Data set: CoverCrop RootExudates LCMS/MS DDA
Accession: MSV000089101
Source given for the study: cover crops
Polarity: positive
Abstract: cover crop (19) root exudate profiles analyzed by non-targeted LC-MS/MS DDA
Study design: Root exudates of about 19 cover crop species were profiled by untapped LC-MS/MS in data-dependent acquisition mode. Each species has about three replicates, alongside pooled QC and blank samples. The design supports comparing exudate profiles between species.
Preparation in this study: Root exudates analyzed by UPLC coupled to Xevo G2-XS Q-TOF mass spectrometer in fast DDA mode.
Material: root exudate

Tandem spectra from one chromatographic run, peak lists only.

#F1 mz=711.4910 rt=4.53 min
strong (>30%): 693.495 694.507
medium (5-30%): 130.098 180.110 196.148 203.155 227.175 318.129 329.169 337.154 342.258 356.231 436.895 454.238 467.326 496.716 503.276 514.187 535.190 550.417 595.306 620.690 624.336 668.468 671.256 680.401 690.363 695.480

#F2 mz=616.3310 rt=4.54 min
strong (>30%): 146.057 200.138 217.077 219.101 237.131 270.159 285.148 286.127 289.105 328.226 340.204 428.024 429.788 435.823 447.202 452.209 452.314 465.222 486.280 501.770 506.724 530.819 569.983 574.260 575.743 576.340 599.326 601.699

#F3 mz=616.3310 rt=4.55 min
strong (>30%): 112.110 155.081 240.138 281.151 289.150 305.155 311.178 317.779 377.183 378.161 410.786 416.097 441.258 450.143 455.248 473.159 482.853 489.060 495.337 506.286 514.181 520.305 539.256 573.276 578.260 595.786 598.181 599.338

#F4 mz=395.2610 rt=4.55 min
strong (>30%): 72.082 107.090 161.058 204.107 235.031 243.174 271.170 289.181 359.272 360.254 360.277 377.282
medium (5-30%): 114.094 133.109 143.088 159.078 161.098 173.100 175.080 177.089 206.118 219.026 245.190 248.173 261.186 275.177 342.239 378.267

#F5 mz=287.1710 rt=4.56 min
strong (>30%): 91.057 131.086 133.101 143.086 143.094 145.100 155.086 159.116 171.118 173.130 185.133 199.150 205.100 205.137 211.146 213.165 239.182 241.192 269.193
medium (5-30%): 105.068 107.087 109.103 129.075 141.080 173.141 183.118 200.157 205.123

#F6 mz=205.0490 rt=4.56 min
strong (>30%): 163.034
medium (5-30%): 136.022 151.032 164.036 203.066
weak (<5%): 110.021 164.066 169.085 175.034

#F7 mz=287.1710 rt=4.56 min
strong (>30%): 105.072 107.086 131.085 131.092 143.087 145.103 147.120 155.082 155.092 157.102 159.114 161.131 169.102 171.120 183.118 185.134 205.126 205.143 211.151 223.150 239.179 241.196 251.181 257.195 269.194
medium (5-30%): 129.068 239.193 269.184

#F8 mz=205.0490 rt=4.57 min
strong (>30%): 163.034
medium (5-30%): 136.020 136.026 203.066
weak (<5%): 151.033 164.059 177.053

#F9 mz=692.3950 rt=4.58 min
strong (>30%): 133.086 305.160 675.381 676.386
medium (5-30%): 89.056 89.062 99.046 111.045 131.069 155.068 177.115 217.094 239.152 261.134 283.198 349.186 365.163 365.185 393.161 437.248 482.785 532.784 647.328 674.452 675.410 676.236 680.220 692.395

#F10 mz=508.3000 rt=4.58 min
strong (>30%): 155.118 172.144 309.207 449.257
medium (5-30%): 113.072 138.141 182.135 194.127 237.128 248.095 250.130 257.083 268.136 283.210 295.102 309.185 309.193 337.195 338.172 338.195 341.244 431.255 449.276 450.256 451.032 463.323 464.123 508.294

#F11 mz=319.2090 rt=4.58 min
strong (>30%): 100.113 137.070 219.151
medium (5-30%): 77.043 83.087 109.072 109.078 114.091 137.080 138.076 155.080 159.119 163.088 167.125 175.117 187.158 192.070 195.162 219.164 226.153 230.145 237.163 279.091 280.217 284.219 291.202 300.272 319.211

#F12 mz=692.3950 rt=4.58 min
strong (>30%): 133.087 177.114 675.383
medium (5-30%): 89.060 89.065 99.048 99.056 111.050 155.069 155.075 156.076 173.077 200.103 243.119 261.135 262.152 287.146 287.163 305.159 393.207 437.229 437.246 463.262 577.782 587.326 676.382 676.407 692.405

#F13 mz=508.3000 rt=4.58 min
strong (>30%): 155.113 172.142 172.151 309.203
medium (5-30%): 132.128 155.122 182.138 205.129 250.139 265.124 266.115 267.157 268.228 310.196 311.179 340.234 387.140 398.666 431.273 432.144 432.247 449.237 449.258 450.254 479.247 490.335 491.306 508.298

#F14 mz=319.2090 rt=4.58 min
strong (>30%): 100.111 114.092 137.078 219.148 219.155 237.173
medium (5-30%): 91.056 109.075 110.029 121.099 124.041 127.081 129.065 145.107 146.031 155.081 182.097 192.041 193.011 211.020 219.112 227.116 232.220 237.161 238.140 238.174 277.153 319.210

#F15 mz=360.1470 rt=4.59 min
strong (>30%): 81.042 112.111 117.067 123.088 145.079 145.109 159.056 192.175 196.176 207.056 209.133 211.128 219.056 219.069 222.101 226.048 227.109 246.150 278.163 279.085 283.144 300.111 312.240 318.198 330.708 343.037 343.124 352.245

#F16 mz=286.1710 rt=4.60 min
strong (>30%): 112.113 172.136
medium (5-30%): 69.069 71.075 72.045 81.074 83.084 90.053 107.095 112.107 123.058 134.064 146.081 151.126 161.137 162.114 174.123 188.074 194.098 198.107 204.118 204.129 209.120 227.096 269.191
weak (<5%): 111.056 171.117 211.143

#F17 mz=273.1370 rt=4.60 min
strong (>30%): 98.027 170.122
medium (5-30%): 83.086 87.046 96.938 98.098 100.039 118.928 123.023 128.079 145.099 146.968 148.972 153.094 163.092 173.082 173.108 174.078 183.114 185.133 192.102 194.154 211.125 213.098 215.137 239.099 243.137 259.146

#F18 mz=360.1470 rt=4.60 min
strong (>30%): 112.112 132.040 139.025 149.030 171.123 175.079 181.101 181.139 183.126 187.109 193.043 193.051 211.117 211.139 215.072 231.091 237.273 247.066 249.882 254.121 277.864 280.172 291.078 311.702 315.165 320.104 328.110 343.008

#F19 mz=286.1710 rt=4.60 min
strong (>30%): 72.044 90.055 112.114 172.133
medium (5-30%): 69.074 83.087 105.075 112.124 137.104 147.118 157.082 162.114 165.074 166.083 186.079 186.088 194.066 200.131 204.121 205.143 213.207 216.093 217.050 218.114 226.084 240.080 240.111 268.171

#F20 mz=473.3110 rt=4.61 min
strong (>30%): 87.050 100.111 114.091 200.111 279.202 285.713 287.722 295.195 303.138 314.025 330.743 344.255 344.759 357.114 384.710 400.806 401.307 408.276 409.813 416.788 417.298 425.720 464.332 464.821 464.837 464.851 465.818 473.313

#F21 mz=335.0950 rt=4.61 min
strong (>30%): 320.101
medium (5-30%): 91.053 100.112 109.065 112.112 114.095 128.145 133.031 143.036 146.872 161.133 162.096 174.054 187.084 190.125 191.005 194.138 215.055 235.136 236.127 241.126 243.125 253.195 282.132 318.203 321.100 321.114 321.140

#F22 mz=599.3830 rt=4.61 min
strong (>30%): 114.093 228.157 340.270 341.243 342.250 358.273 454.315 454.332 468.306 581.390
medium (5-30%): 179.101 196.175 197.184 220.025 224.143 245.180 337.212 341.263 355.216 388.161 453.347 455.330 468.337 469.314 487.705 563.387 582.392 582.414

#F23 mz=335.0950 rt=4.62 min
strong (>30%): 215.063 320.095 320.109
medium (5-30%): 98.100 112.109 114.093 127.081 135.074 137.092 143.088 149.063 152.057 163.125 166.092 174.051 193.139 208.066 217.123 218.134 229.138 259.270 295.225 300.206 312.265 317.130 317.225 318.228 335.097

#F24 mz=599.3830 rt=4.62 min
strong (>30%): 114.092 341.244 358.270 454.324 454.343 468.310 581.389 582.395
medium (5-30%): 100.118 196.175 210.152 227.179 228.154 228.162 245.190 249.064 323.237 340.261 341.259 342.251 355.220 355.236 436.309 436.329 450.307 455.328 469.318 563.394

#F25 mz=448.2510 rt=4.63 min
strong (>30%): 114.095 141.077 208.115 293.900 338.342 430.216

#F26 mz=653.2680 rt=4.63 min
strong (>30%): 211.113 229.122 315.196
medium (5-30%): 89.062 133.085 133.096 177.113 178.119 212.117 230.127 297.188 316.195 316.209 636.396
weak (<5%): 85.034 90.063 177.128 221.137 254.217 279.169 279.182 298.184 637.384 653.261

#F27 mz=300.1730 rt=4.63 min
strong (>30%): 114.092
medium (5-30%): 69.069 82.065 83.049 115.096 117.070 136.081 141.116 144.045 145.076 145.104 146.087 148.116 148.129 171.075 173.082 182.156 186.068 197.091 197.100 202.087 208.092 210.147 214.201 219.115 227.083 257.014 265.162

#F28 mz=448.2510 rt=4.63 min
strong (>30%): 207.069 209.176 367.956 404.289 420.727

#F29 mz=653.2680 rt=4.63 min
strong (>30%): 211.112 229.122 315.195
medium (5-30%): 89.063 133.087 212.120 297.179 297.191 316.200 636.394 653.268
weak (<5%): 134.089 177.112 178.114 230.124 230.135 298.189 371.228 635.229

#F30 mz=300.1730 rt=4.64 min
strong (>30%): 114.090 197.096
medium (5-30%): 96.082 100.113 113.111 114.101 115.095 126.094 141.116 141.127 147.089 148.120 148.128 149.024 158.154 165.072 182.161 185.103 196.169 196.178 197.112 199.183 213.203 219.153 222.130 235.123 254.184 283.113

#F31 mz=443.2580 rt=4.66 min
strong (>30%): 89.062 133.088 443.262
medium (5-30%): 87.048 108.083 114.101 115.088 133.094 135.082 147.011 156.072 199.115 205.131 208.082 226.148 265.115 267.127 293.230 295.147 316.230 332.170 343.163 360.198 371.145 402.165 409.267 425.201 426.253

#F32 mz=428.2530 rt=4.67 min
strong (>30%): 166.163 187.090 410.262 410.279
medium (5-30%): 112.114 149.019 151.114 166.152 166.175 167.174 180.181 189.098 199.017 205.082 220.113 263.203 264.055 285.144 328.183 328.195 330.211 375.262 379.697 383.163 392.224 393.279 411.261 411.277

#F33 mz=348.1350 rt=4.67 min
strong (>30%): 114.089 291.120
medium (5-30%): 96.083 125.097 148.123 156.148 159.003 159.086 175.062 177.131 189.100 193.166 213.192 216.079 222.076 224.133 241.124 241.151 252.114 261.102 261.137 284.202 289.005 291.143 301.065 312.195 330.221 331.201

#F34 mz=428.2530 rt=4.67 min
strong (>30%): 72.080 84.081 84.090 98.076 123.085 135.118 166.157 185.093 191.129 199.104 205.086 226.156 285.140 328.207 393.265 411.266 411.287 412.220 412.285 420.256 428.249
medium (5-30%): 169.097 191.075 213.012 283.165 302.804 312.191 410.279

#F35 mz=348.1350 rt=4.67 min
strong (>30%): 291.121
medium (5-30%): 70.073 100.116 114.087 164.109 166.057 179.073 180.180 181.999 182.153 207.002 211.069 213.249 222.124 239.177 249.132 254.156 273.216 284.143 284.173 284.212 289.254 302.206 320.233 330.079 330.206 330.225 331.237

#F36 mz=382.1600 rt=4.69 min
strong (>30%): 97.071 100.112 112.117 114.094 124.080 142.124 182.162 205.051 208.008 229.073 229.198 235.111 238.051 255.080 264.132 287.133 300.125 318.711 328.740 340.191 341.101 341.117 347.274 364.149 364.175 365.073 365.198 382.165

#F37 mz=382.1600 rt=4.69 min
strong (>30%): 96.088 100.106 112.113 114.093 148.122 181.098 199.182 226.060 241.142 257.010 281.122 305.088 347.204 364.182
medium (5-30%): 83.083 100.080 105.067 152.106 171.107 176.076 210.047 225.077 227.195 228.160 306.107 310.149 365.198 365.229

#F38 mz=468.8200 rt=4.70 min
strong (>30%): 114.091 268.211
medium (5-30%): 96.075 115.096 195.106 196.165 209.166 210.151 212.177 215.067 227.167 228.160 267.083 275.204 287.099 322.244 323.245 324.744 325.257 325.270 350.224 356.247 368.194 397.312 433.217 435.331 440.149 453.367

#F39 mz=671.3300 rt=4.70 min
strong (>30%): 168.101 201.127 221.050 225.090 233.130 274.089 274.119 281.138 329.140 331.047 341.071 358.171 410.978 453.298 483.332 491.151 497.226 507.759 513.243 546.590 548.564 555.212 563.246 569.325 623.348 636.183 654.309 654.353

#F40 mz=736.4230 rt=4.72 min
strong (>30%): 133.084 719.404 736.430
medium (5-30%): 89.061 99.042 99.049 133.093 155.067 173.079 177.111 243.124 305.156 331.174 375.211 481.270 720.398 720.425
weak (<5%): 89.066 103.046 217.112 219.116 221.133 327.198 349.182 676.405 718.412 719.342 727.408

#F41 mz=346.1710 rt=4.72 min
strong (>30%): 301.183
medium (5-30%): 80.060 114.091 135.070 183.087 186.093 210.151 213.199 214.102 227.114 230.097 256.167 257.173 264.164 271.193 272.170 272.205 273.206 287.180 287.193 288.188 300.188 302.208 326.155 328.259 329.107 329.186 343.321

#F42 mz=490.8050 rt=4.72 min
strong (>30%): 225.094 237.088 255.102 265.158 293.153
medium (5-30%): 85.027 103.048 131.074 147.128 169.064 183.126 209.092 226.099 237.107 241.156 255.062 262.080 280.159 283.191 301.180 303.140 321.094 340.151 340.268 422.014 450.248 474.082 474.269

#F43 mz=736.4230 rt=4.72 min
strong (>30%): 133.087 719.405
medium (5-30%): 89.062 155.072 159.099 177.113 199.098 239.147 261.130 265.165 303.157 349.184 393.219 481.263 553.286 612.024 720.407 720.437
weak (<5%): 125.058 131.073 221.132 221.143 243.125 261.148 287.154 419.225 631.347 657.391

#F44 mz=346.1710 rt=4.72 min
strong (>30%): 301.178 301.188
medium (5-30%): 100.113 114.093 114.098 141.073 147.071 148.121 182.157 194.105 244.174 255.106 256.171 271.194 281.157 287.191 288.194 300.144 329.176
weak (<5%): 107.096 114.086 143.043 169.033 214.148 225.089 258.065 258.193 324.240

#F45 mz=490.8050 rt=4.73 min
strong (>30%): 237.089 251.144 255.102 265.165 293.160 373.167 433.212
medium (5-30%): 81.069 85.028 95.066 150.088 151.016 200.156 207.070 210.147 227.170 237.168 272.072 293.145 311.161 348.162 385.115 392.042 393.209 422.340 438.290 457.179 473.285

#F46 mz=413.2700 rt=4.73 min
strong (>30%): 114.092 114.101 196.141
medium (5-30%): 83.086 112.118 114.057 126.063 152.112 184.149 196.128 196.174 209.171 210.154 213.157 213.202 222.128 229.178 238.156 266.213 268.214 315.265 316.173 322.253 341.259 353.193 377.292 379.257 396.300

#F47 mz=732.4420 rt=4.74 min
strong (>30%): 732.452
weak (<5%): 211.146 221.088 231.175 257.191 300.138 362.102 420.222 453.038 555.323 580.297 611.815 622.712 642.733 643.184 651.159 670.575 672.285 696.987 715.183

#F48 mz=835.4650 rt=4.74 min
strong (>30%): 835.474
weak (<5%): 234.086 254.157 395.105 442.221 503.317 522.204 549.187 580.414 599.245 612.346 612.687 618.927 635.853 656.356 686.816 699.952 707.291 710.324 718.860 754.698 771.474 771.492 789.814 799.343 804.470 821.103 826.261

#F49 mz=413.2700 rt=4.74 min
strong (>30%): 114.092
medium (5-30%): 72.081 96.080 97.067 112.078 114.057 155.125 166.123 196.129 196.139 206.137 209.166 209.173 212.176 214.148 220.181 227.168 228.157 230.221 239.189 266.219 323.231 342.241 342.256 359.269 378.260 395.186 395.292

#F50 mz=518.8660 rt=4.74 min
strong (>30%): 114.093 276.727 333.266 389.822 390.309 446.355 446.843 446.870
medium (5-30%): 161.092 210.151 213.201 227.174 228.155 277.735 320.112 333.289 333.763 355.258 376.215 398.326 398.828 437.177 447.356 456.386 471.361 473.256 501.378 510.842

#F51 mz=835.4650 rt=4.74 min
strong (>30%): 835.473
medium (5-30%): 771.483 824.144
weak (<5%): 227.082 384.158 419.126 470.946 477.891 486.156 488.916 537.141 572.078 627.187 630.016 630.194 641.192 656.343 704.786 714.908 741.633 767.139 772.495 772.860 779.303 779.411 781.976 798.099 805.586
